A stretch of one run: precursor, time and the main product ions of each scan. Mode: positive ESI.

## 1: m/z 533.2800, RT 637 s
412.154 → 100.0
413.142 → 79.5
236.095 → 74.8
308.071 → 71.4
398.173 → 58.2
235.088 → 54.2
307.075 → 53.3
119.030 → 50.6
133.007 → 42.8
399.171 → 35.1
309.069 → 34.5
515.279 → 32.1
411.174 → 31.4
237.103 → 29.7
120.016 → 27.1
243.046 → 26.5
244.053 → 25.0
397.187 → 22.8
133.987 → 22.4
280.052 → 18.9
279.047 → 17.5
516.277 → 17.3

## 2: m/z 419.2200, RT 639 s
120.056 → 100.0
119.033 → 76.9
401.223 → 46.3
121.058 → 40.4
298.104 → 23.9
283.108 → 20.8
363.167 → 20.6
299.100 → 19.1
297.147 → 10.5
122.052 → 7.1
281.099 → 7.0
280.137 → 6.6
126.963 → 6.4
402.216 → 5.4
383.267 → 4.8
134.008 → 4.7
129.081 → 4.3
279.205 → 4.2

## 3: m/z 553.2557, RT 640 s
535.263 → 100.0
137.988 → 29.0
536.268 → 23.4
544.507 → 10.6
139.051 → 9.6
517.318 → 9.2
119.938 → 7.7
523.306 → 7.5
419.150 → 5.5
416.241 → 5.4
518.318 → 5.0
507.318 → 4.5
121.039 → 4.2

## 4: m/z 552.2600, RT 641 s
138.057 → 100.0
120.047 → 54.1
130.860 → 6.0
501.103 → 5.4
507.338 → 5.1
496.430 → 4.9
289.870 → 4.9
127.086 → 4.7
307.977 → 4.7
139.032 → 4.6
123.006 → 4.6

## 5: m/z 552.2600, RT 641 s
534.254 → 100.0
137.962 → 46.5
543.505 → 30.4
535.271 → 24.6
119.974 → 15.3
415.187 → 11.4
516.249 → 11.0
517.288 → 4.6

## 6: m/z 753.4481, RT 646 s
735.327 → 100.0
736.399 → 81.4
693.460 → 71.8
339.288 → 62.4
718.441 → 30.5
233.126 → 20.4
293.112 → 19.9
393.328 → 18.2
707.339 → 15.1
723.451 → 13.7
726.425 → 11.9
543.313 → 11.3
709.393 → 11.2
710.493 → 11.2
437.300 → 10.2
392.419 → 9.0
659.291 → 8.6
338.081 → 8.5
700.324 → 8.1
655.544 → 7.8
612.472 → 7.8
725.487 → 7.4

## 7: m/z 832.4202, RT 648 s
815.461 → 100.0
647.553 → 98.4
814.405 → 67.7
832.431 → 61.7
745.595 → 52.9
797.452 → 43.4
633.651 → 27.9
295.137 → 18.8
769.423 → 18.1
432.383 → 17.8
801.770 → 17.5
355.112 → 14.6
418.249 → 13.0
741.408 → 12.9
779.328 → 12.4
802.766 → 12.2
751.464 → 11.8
796.709 → 11.4
786.508 → 10.7
383.221 → 10.2
772.655 → 9.7
339.132 → 9.5

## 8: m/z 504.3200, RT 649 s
487.328 → 100.0
486.366 → 17.8
431.261 → 16.0
469.272 → 15.9
363.231 → 9.9
415.216 → 8.6
458.217 → 5.6

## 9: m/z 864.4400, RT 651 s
847.683 → 100.0
653.529 → 57.6
679.667 → 31.6
846.592 → 27.9
864.440 → 26.2
829.459 → 23.0
763.515 → 5.5
257.289 → 4.7
301.286 → 4.4
808.441 → 4.2
563.622 → 4.1

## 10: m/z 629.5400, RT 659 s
341.273 → 100.0
342.279 → 74.3
343.272 → 35.2
345.254 → 28.9
612.204 → 18.4
586.784 → 14.1
271.191 → 9.2
611.305 → 8.0
289.203 → 6.9
267.180 → 6.4
270.257 → 4.7
203.120 → 4.2
555.502 → 4.1

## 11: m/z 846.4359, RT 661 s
432.219 → 100.0
415.228 → 88.5
661.772 → 19.8
811.337 → 16.7
829.482 → 14.3
828.550 → 13.6
682.666 → 7.0
781.513 → 6.3
397.350 → 6.1
221.981 → 5.5
798.610 → 5.3
405.177 → 4.8
281.148 → 4.7
790.247 → 4.6
702.342 → 4.5
416.281 → 4.4
507.508 → 4.2

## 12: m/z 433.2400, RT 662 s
416.195 → 100.0
415.223 → 13.9
299.105 → 10.6
209.110 → 8.7
298.145 → 4.8

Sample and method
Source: Homo sapiens
Instrument: LTQ Orbitrap Velos
Preparation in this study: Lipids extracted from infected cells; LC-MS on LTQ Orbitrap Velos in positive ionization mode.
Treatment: icSARS-CoV delta ORF6 mutant infection
Dose: MOI 5
Strain: 2B4
Time: 12 h post-infection
Material: cells
Method: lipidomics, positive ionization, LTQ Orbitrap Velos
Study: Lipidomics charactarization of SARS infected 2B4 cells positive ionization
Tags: proteomics
